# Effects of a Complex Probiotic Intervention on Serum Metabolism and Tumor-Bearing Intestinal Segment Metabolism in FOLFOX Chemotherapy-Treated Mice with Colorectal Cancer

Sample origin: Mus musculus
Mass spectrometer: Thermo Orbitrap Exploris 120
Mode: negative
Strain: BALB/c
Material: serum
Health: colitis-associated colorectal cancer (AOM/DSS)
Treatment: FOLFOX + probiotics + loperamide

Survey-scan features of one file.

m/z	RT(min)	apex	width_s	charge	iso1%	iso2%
283.028	3.74	7.5e4	3	-	-	-
506.149	3.74	6.3e4	3	-	-	-
245.113	3.74	5.7e4	5	-	-	-
586.085	3.74	5.7e4	4	-	-	-
481.007	3.74	5.7e4	4	-	-	-
562.124	3.74	5.6e4	4	-	-	-
142.998	3.74	4.6e4	5	-	-	-
240.041	3.74	4.2e4	9	-	-	-
504.082	3.74	4.2e4	3	-	-	-
668.088	3.74	4.1e4	4	-	-	-
502.101	3.74	3.6e4	9	-	-	-
188.103	3.74	3.3e4	4	-	-	-
177.040	3.74	3.1e4	6	-	-	-
191.055	3.74	3.0e4	7	-	-	-
413.104	3.74	3.0e4	3	-	-	-
203.988	3.74	2.8e4	5	-	-	-
171.006	3.75	2.0e6	3	-	-	-
318.095	3.75	1.8e6	3	-	-	-
313.112	3.75	1.4e6	5	1	11	-
298.113	3.75	1.3e6	3	1	10	-
428.108	3.75	1.3e6	2	-	-	-
284.098	3.75	1.2e6	3	1	10	-
256.094	3.75	1.2e6	3	-	-	-
161.045	3.75	9.7e5	12	-	-	-
402.163	3.75	9.2e5	3	-	-	-
182.022	3.75	6.4e5	3	-	-	-
398.118	3.75	6.1e5	3	1	15	-
253.008	3.75	5.7e5	3	1	7	-
127.051	3.75	5.2e5	3	-	-	-
101.024	3.75	5.1e5	5	-	-	-
319.089	3.75	4.8e5	3	1	8	-
197.021	3.75	4.5e5	3	-	-	-
164.038	3.75	3.6e5	3	-	-	-
595.199	3.75	3.5e5	3	-	-	-
655.220	3.75	3.4e5	2	-	-	-
74.024	3.75	2.9e5	3	-	-	-
116.071	3.75	2.8e5	5	-	-	-
135.029	3.75	2.5e5	3	-	-	-
192.987	3.75	2.5e5	3	-	-	-
195.050	3.75	2.4e5	4	-	-	-
344.101	3.75	2.3e5	3	-	-	-
128.035	3.75	2.0e5	4	-	-	-
257.042	3.75	1.8e5	2	-	-	-
659.265	3.75	1.7e5	2	-	-	-
480.122	3.75	1.6e5	3	-	-	-
677.202	3.75	1.4e5	3	-	-	-
154.062	3.75	1.4e5	3	-	-	-
78.959	3.75	1.4e5	3	-	-	-
173.092	3.75	1.4e5	3	-	-	-
165.040	3.75	1.2e5	5	-	-	-
125.900	3.75	1.2e5	3	-	-	-
133.014	3.75	1.2e5	4	-	-	-
203.103	3.75	1.1e5	3	-	-	-
339.056	3.75	1.1e5	3	-	-	-
274.990	3.75	1.1e5	4	-	-	-
78.957	3.75	1.0e5	3	-	-	-
484.166	3.75	9.8e4	3	-	-	-
338.097	3.75	9.8e4	3	-	-	-
146.059	3.75	9.5e4	3	-	-	-
311.108	3.75	9.1e4	3	-	-	-
200.032	3.75	8.5e4	5	-	-	-
400.097	3.75	8.0e4	3	-	-	-
226.047	3.75	7.8e4	3	-	-	-
332.088	3.75	7.6e4	4	-	-	-
679.181	3.75	7.6e4	3	-	-	-
317.001	3.75	7.0e4	4	-	-	-
236.105	3.75	6.7e4	6	-	-	-
221.154	3.75	6.6e4	4	-	-	-
151.061	3.75	6.2e4	8	-	-	-
163.024	3.75	6.1e4	5	-	-	-
152.995	3.75	5.8e4	3	-	-	-
681.247	3.75	5.5e4	3	-	-	-
115.040	3.75	5.3e4	4	-	-	-
202.071	3.75	5.3e4	5	-	-	-
189.087	3.75	5.3e4	4	-	-	-
219.003	3.75	5.3e4	3	-	-	-
309.279	3.75	4.9e4	6	-	-	-
218.139	3.75	4.9e4	3	-	-	-
331.125	3.75	4.4e4	3	-	-	-
420.101	3.75	4.4e4	3	-	-	-
109.040	3.75	4.3e4	3	-	-	-
138.980	3.75	4.1e4	3	-	-	-
356.993	3.75	4.0e4	4	-	-	-
105.019	3.75	3.9e4	3	-	-	-
170.045	3.75	3.8e4	4	-	-	-
234.998	3.75	3.7e4	4	-	-	-
157.123	3.75	3.6e4	5	-	-	-
127.897	3.75	3.6e4	3	-	-	-
125.024	3.75	3.5e4	6	-	-	-
162.982	3.75	3.5e4	4	-	-	-
129.055	3.75	3.5e4	6	-	-	-
189.066	3.75	3.4e4	5	-	-	-
149.944	3.75	3.1e4	9	-	-	-
122.024	3.75	3.1e4	5	-	-	-
256.980	3.75	3.0e4	3	-	-	-
159.029	3.75	2.6e4	6	-	-	-
287.124	3.75	2.6e4	7	-	-	-
203.093	3.75	2.6e4	6	-	-	-
89.024	3.76	2.1e6	4	1	3	-
73.029	3.76	2.0e6	2	1	3	-
302.100	3.76	1.2e6	3	1	11	-
99.008	3.76	1.0e6	3	1	4	-
272.085	3.76	9.2e5	4	1	8	-
210.053	3.76	8.6e5	3	1	7	-
193.035	3.76	7.7e5	4	1	7	-
131.046	3.76	6.7e5	4	1	5	-
374.121	3.76	6.4e5	3	-	-	-
228.063	3.76	5.4e5	3	-	-	-
286.101	3.76	4.6e5	3	1	10	-
282.251	3.76	3.6e5	29	1	12	-
187.108	3.76	3.6e5	3	-	-	-
103.003	3.76	3.3e5	7	-	-	-
103.040	3.76	2.9e5	5	-	-	-
253.216	3.76	2.8e5	28	-	-	-
77.054	3.76	2.7e5	3	-	-	-
123.902	3.76	2.4e5	4	-	-	-
285.069	3.76	2.0e5	3	-	-	-
88.040	3.76	1.7e5	4	-	-	-
245.074	3.76	1.6e5	3	-	-	-
396.103	3.76	1.3e5	2	-	-	-
361.137	3.76	1.3e5	3	-	-	-
375.152	3.76	1.3e5	3	-	-	-
559.202	3.76	1.3e5	3	-	-	-
231.059	3.76	1.2e5	3	-	-	-
112.051	3.76	1.2e5	5	-	-	-
120.038	3.76	1.2e5	2	-	-	-
112.985	3.76	1.1e5	4	-	-	-
114.056	3.76	1.1e5	4	-	-	-
113.024	3.76	1.0e5	5	-	-	-
124.040	3.76	9.7e4	6	-	-	-
139.001	3.76	9.3e4	3	-	-	-
295.227	3.76	8.9e4	6	-	-	-
279.024	3.76	8.9e4	3	-	-	-
224.068	3.76	8.9e4	3	-	-	-
87.008	3.76	8.3e4	3	-	-	-
244.043	3.76	8.2e4	2	-	-	-
94.980	3.76	8.1e4	5	-	-	-
90.009	3.76	8.1e4	3	-	-	-
102.027	3.76	8.0e4	3	-	-	-
102.056	3.76	7.8e4	4	-	-	-
388.148	3.76	7.7e4	3	-	-	-
233.154	3.76	7.4e4	7	-	-	-
98.024	3.76	7.2e4	4	-	-	-
87.045	3.76	6.9e4	3	-	-	-
113.035	3.76	6.7e4	3	-	-	-
71.014	3.76	6.6e4	3	-	-	-
346.126	3.76	5.7e4	3	-	-	-
111.020	3.76	5.2e4	6	-	-	-
75.008	3.76	5.1e4	3	-	-	-
149.046	3.76	5.1e4	4	-	-	-
259.090	3.76	5.0e4	4	-	-	-
85.029	3.76	4.7e4	3	-	-	-
207.003	3.76	4.4e4	3	-	-	-
112.040	3.76	4.1e4	3	-	-	-
114.019	3.76	3.9e4	3	-	-	-
199.170	3.76	3.6e4	6	-	-	-
270.251	3.76	3.3e4	5	-	-	-
160.061	3.76	3.3e4	4	-	-	-
174.992	3.76	3.1e4	19	-	-	-
110.024	3.76	3.0e4	4	-	-	-
307.263	3.76	3.0e4	6	-	-	-
285.270	3.76	2.9e4	13	-	-	-
257.938	3.76	2.7e4	6	-	-	-
297.279	3.76	2.7e4	6	-	-	-
214.832	3.76	2.6e4	7	-	-	-
131.034	3.77	7.2e5	3	-	-	-
299.096	3.77	3.4e5	3	-	-	-
200.056	3.77	2.6e5	3	-	-	-
399.004	3.77	1.1e5	4	-	-	-
258.070	3.77	1.1e5	4	-	-	-
249.015	3.77	9.6e4	10	-	-	-
478.106	3.77	7.7e4	3	-	-	-
168.077	3.77	6.9e4	3	-	-	-
269.211	3.77	6.4e4	9	-	-	-
199.022	3.77	5.3e4	3	-	-	-
304.079	3.77	5.1e4	3	-	-	-
206.021	3.77	4.6e4	3	-	-	-
241.043	3.77	3.5e4	4	-	-	-
328.235	3.77	3.0e4	20	-	-	-
212.834	3.77	2.6e4	6	-	-	-
188.056	3.79	8.6e5	3	-	-	-
189.012	3.79	6.5e5	6	-	-	-
201.996	3.79	3.5e5	4	-	-	-
216.023	3.79	3.3e5	5	-	-	-
278.012	3.79	7.9e4	4	-	-	-
221.004	3.79	5.4e4	3	-	-	-
303.006	3.79	4.0e4	3	-	-	-
186.038	3.79	4.0e4	8	-	-	-
231.036	3.79	3.3e4	6	-	-	-
213.048	3.79	3.0e4	5	-	-	-
121.032	3.80	7.7e5	3	-	-	-
387.025	3.80	4.3e4	19	-	-	-
330.031	3.80	4.2e4	20	-	-	-
427.018	3.80	4.1e4	5	-	-	-
220.007	3.80	3.5e4	3	-	-	-
311.073	3.80	3.5e4	4	-	-	-
214.048	3.81	1.6e6	3	1	6	-
142.051	3.81	1.6e5	3	-	-	-
425.122	3.81	6.9e4	20	1	19	-
296.051	3.81	6.7e4	3	-	-	-
240.036	3.81	5.1e4	2	-	-	-
382.099	3.81	3.3e4	2	-	-	-
236.030	3.81	2.7e4	3	-	-	-
299.025	3.82	9.6e4	3	-	-	-
410.986	3.82	5.4e4	6	-	-	-
378.054	3.82	4.3e4	3	-	-	-
492.989	3.82	3.0e4	5	-	-	-
174.040	3.83	7.2e5	3	-	-	-
487.177	3.83	3.3e4	9	-	-	-
259.065	3.85	2.1e5	8	1	6	-
131.082	3.85	1.8e5	8	1	6	-
404.104	3.85	1.8e5	4	1	11	-
256.091	3.85	8.6e4	9	-	-	-
401.129	3.85	6.3e4	3	-	-	-
342.139	3.85	4.9e4	6	-	-	-
196.070	3.85	3.9e4	7	-	-	-
278.073	3.85	3.2e4	8	-	-	-
442.079	3.85	3.2e4	4	-	-	-
152.059	3.87	8.7e5	2	-	-	-
174.088	3.87	5.6e5	8	1	7	-
237.083	3.87	1.3e5	6	-	-	-
146.045	3.89	1.9e6	3	1	6	-
231.023	3.89	3.8e5	3	-	-	-
416.178	3.89	2.1e5	2	-	-	-
237.037	3.89	1.6e5	3	-	-	-
147.029	3.89	1.3e5	6	-	-	-
624.144	3.89	1.1e5	3	-	-	-
250.030	3.89	9.2e4	5	-	-	-
359.043	3.89	9.0e4	3	-	-	-
128.035	3.89	8.8e4	5	-	-	-
168.027	3.89	8.3e4	4	-	-	-
321.094	3.89	8.1e4	3	-	-	-
315.080	3.89	8.0e4	3	-	-	-
365.058	3.89	7.8e4	3	-	-	-
337.062	3.89	7.0e4	3	-	-	-
343.076	3.89	6.2e4	3	-	-	-
332.033	3.89	5.2e4	6	-	-	-
365.104	3.89	4.7e4	3	-	-	-
343.123	3.89	4.3e4	4	-	-	-
314.096	3.89	4.0e4	5	-	-	-
256.044	3.89	4.0e4	5	-	-	-
674.813	3.89	3.3e4	3	-	-	-
414.036	3.89	3.2e4	6	-	-	-
372.026	3.89	3.2e4	8	-	-	-
228.048	3.89	2.9e4	5	-	-	-
375.017	3.89	2.6e4	3	-	-	-
253.004	3.89	2.6e4	4	-	-	-
160.025	3.90	3.7e4	4	-	-	-
503.210	3.94	3.8e4	3	-	-	-
300.085	3.95	4.1e5	3	-	-	-
226.048	3.95	3.8e5	3	-	-	-
322.066	3.95	5.8e4	4	-	-	-
321.062	3.95	3.8e4	9	-	-	-
217.082	3.98	6.2e4	6	-	-	-
160.061	3.98	2.8e4	6	-	-	-
148.970	3.99	5.3e4	19	-	-	-
239.114	4.01	1.3e5	4	1	10	-
324.092	4.01	3.7e4	5	-	-	-
133.014	4.02	1.5e6	4	-	-	-
386.032	4.02	8.3e4	3	-	-	-
118.051	4.03	5.6e4	14	-	-	-
162.939	4.03	3.5e4	19	-	-	-
426.960	4.03	3.3e4	12	-	-	-
345.015	4.05	5.2e4	19	-	-	-
247.093	4.05	4.6e4	5	-	-	-
262.955	4.05	2.6e4	14	-	-	-
225.099	4.06	9.1e4	4	-	-	-
232.978	4.06	3.2e4	15	-	-	-
167.931	4.06	3.2e4	19	-	-	-
508.963	4.06	2.8e4	11	-	-	-
172.957	4.07	1.9e5	20	-	-	-
344.957	4.07	3.2e4	12	-	-	-
258.038	4.07	3.1e4	4	-	-	-
203.067	4.09	6.1e4	6	-	-	-
88.988	4.12	5.3e5	4	-	-	-
286.971	4.12	3.5e4	5	-	-	-
185.056	4.12	2.7e4	8	-	-	-
216.908	4.13	2.1e6	4	-	-	-
195.926	4.13	1.4e6	3	-	-	-
176.916	4.13	1.0e6	2	-	-	-
254.893	4.13	8.5e5	2	-	-	-
97.959	4.13	5.5e5	3	-	-	-
314.876	4.13	4.6e5	2	-	-	-
179.882	4.13	3.8e5	3	-	-	-
275.020	4.13	3.7e5	3	-	-	-
352.832	4.13	3.1e5	3	-	-	-
232.882	4.13	3.0e5	3	-	-	-
292.894	4.13	2.7e5	2	-	-	-
314.859	4.13	2.5e5	4	1	14	-
79.957	4.13	2.1e5	3	-	-	-
218.904	4.13	1.8e5	3	-	-	-
130.087	4.13	1.8e5	12	-	-	-
198.918	4.13	1.7e5	3	-	-	-
198.927	4.13	1.4e5	3	-	-	-
112.051	4.13	1.1e5	9	-	-	-
327.232	4.13	1.1e5	18	-	-	-
156.926	4.13	8.0e4	3	-	-	-
113.024	4.13	7.8e4	6	-	-	-
71.014	4.13	7.7e4	4	-	-	-
349.021	4.13	6.7e4	3	-	-	-
178.962	4.13	6.7e4	4	-	-	-
125.900	4.13	6.3e4	9	-	-	-
122.024	4.13	5.3e4	7	-	-	-
171.102	4.13	5.2e4	9	-	-	-
125.024	4.13	4.1e4	4	-	-	-
157.123	4.13	3.8e4	5	-	-	-
234.878	4.13	3.6e4	4	-	-	-
283.104	4.13	3.6e4	8	-	-	-
134.047	4.13	3.3e4	6	-	-	-
307.263	4.13	3.1e4	9	-	-	-
133.106	4.13	2.8e4	9	-	-	-
89.024	4.14	2.1e6	4	1	4	-
336.857	4.14	1.2e6	4	-	-	-
259.838	4.14	9.2e5	3	-	-	-
456.806	4.14	8.0e5	3	-	-	-
472.780	4.14	3.8e5	3	-	-	-
576.756	4.14	3.5e5	3	-	-	-
103.040	4.14	3.3e5	5	-	-	-
284.267	4.14	3.2e5	69	-	-	-
303.232	4.14	3.1e5	14	1	24	-
158.993	4.14	3.0e5	6	-	-	-
592.730	4.14	2.6e5	3	-	-	-
118.942	4.14	2.6e5	4	-	-	-
73.029	4.14	2.2e5	4	-	-	-
116.071	4.14	1.8e5	11	-	-	-
88.040	4.14	1.6e5	4	-	-	-
123.902	4.14	1.5e5	4	-	-	-
338.852	4.14	1.4e5	3	-	-	-
330.839	4.14	1.3e5	3	-	-	-
458.802	4.14	1.3e5	3	-	-	-
474.776	4.14	1.2e5	3	-	-	-
277.216	4.14	1.1e5	6	-	-	-
269.248	4.14	1.1e5	21	1	24	-
171.910	4.14	9.5e4	8	-	-	-
114.056	4.14	9.3e4	8	-	-	-
102.056	4.14	9.2e4	6	-	-	-
251.866	4.14	9.0e4	3	-	-	-
488.754	4.14	8.0e4	3	-	-	-
112.985	4.14	7.7e4	5	-	-	-
128.035	4.14	7.7e4	7	-	-	-
90.009	4.14	6.2e4	4	-	-	-
267.232	4.14	6.0e4	13	-	-	-
147.946	4.14	5.8e4	11	-	-	-
75.008	4.14	5.7e4	4	-	-	-
256.960	4.14	5.6e4	4	-	-	-
149.046	4.14	4.6e4	4	-	-	-
223.082	4.14	4.2e4	5	-	-	-
162.982	4.14	3.5e4	5	-	-	-
129.055	4.14	3.3e4	4	-	-	-
110.024	4.14	3.2e4	5	-	-	-
220.178	4.14	3.1e4	12	-	-	-
149.944	4.14	2.8e4	12	-	-	-
126.056	4.14	2.6e4	6	-	-	-
109.040	4.14	2.6e4	3	-	-	-
196.885	4.15	5.7e5	3	-	-	-
116.928	4.15	1.1e5	5	-	-	-
372.071	4.15	8.2e4	3	-	-	-
494.763	4.15	6.5e4	5	-	-	-
111.020	4.15	6.2e4	5	-	-	-
197.884	4.15	5.8e4	3	-	-	-
87.008	4.15	5.6e4	8	-	-	-
380.821	4.15	4.9e4	5	-	-	-
99.008	4.15	3.4e4	5	-	-	-
143.071	4.15	2.6e4	5	-	-	-
348.915	4.16	5.8e5	4	1	19	-
269.942	4.16	5.7e5	4	-	-	-
330.891	4.16	5.6e5	2	1	15	-
101.024	4.16	5.5e5	5	1	7	-
253.913	4.16	5.1e5	2	-	-	-
274.104	4.16	4.9e5	5	-	-	-
254.910	4.16	4.7e5	2	-	-	-
312.855	4.16	4.0e5	5	-	-	-
312.985	4.16	2.8e5	4	-	-	-
310.854	4.16	2.7e5	5	-	-	-
271.937	4.16	2.7e5	4	-	-	-
309.855	4.16	2.5e5	5	-	-	-
348.902	4.16	2.1e5	2	-	-	-
177.003	4.16	2.1e5	4	-	-	-
306.856	4.16	2.0e5	5	-	-	-
135.029	4.16	1.8e5	3	-	-	-
240.870	4.16	1.7e5	5	-	-	-
311.855	4.16	1.7e5	5	-	-	-
408.868	4.16	1.5e5	2	-	-	-
308.854	4.16	1.5e5	5	-	-	-
347.919	4.16	1.5e5	5	-	-	-
260.872	4.16	1.4e5	6	-	-	-
272.935	4.16	1.4e5	5	-	-	-
238.869	4.16	1.3e5	5	-	-	-
220.939	4.16	1.2e5	5	-	-	-
237.870	4.16	1.2e5	5	-	-	-
200.944	4.16	1.2e5	8	-	-	-
207.014	4.16	1.2e5	5	-	-	-
234.871	4.16	1.0e5	5	-	-	-
392.922	4.16	9.9e4	5	-	-	-
238.891	4.16	9.7e4	5	-	-	-
470.900	4.16	9.5e4	5	-	-	-
276.847	4.16	8.8e4	6	-	-	-
426.877	4.16	8.1e4	3	-	-	-
283.067	4.16	7.8e4	5	-	-	-
236.870	4.16	7.5e4	5	-	-	-
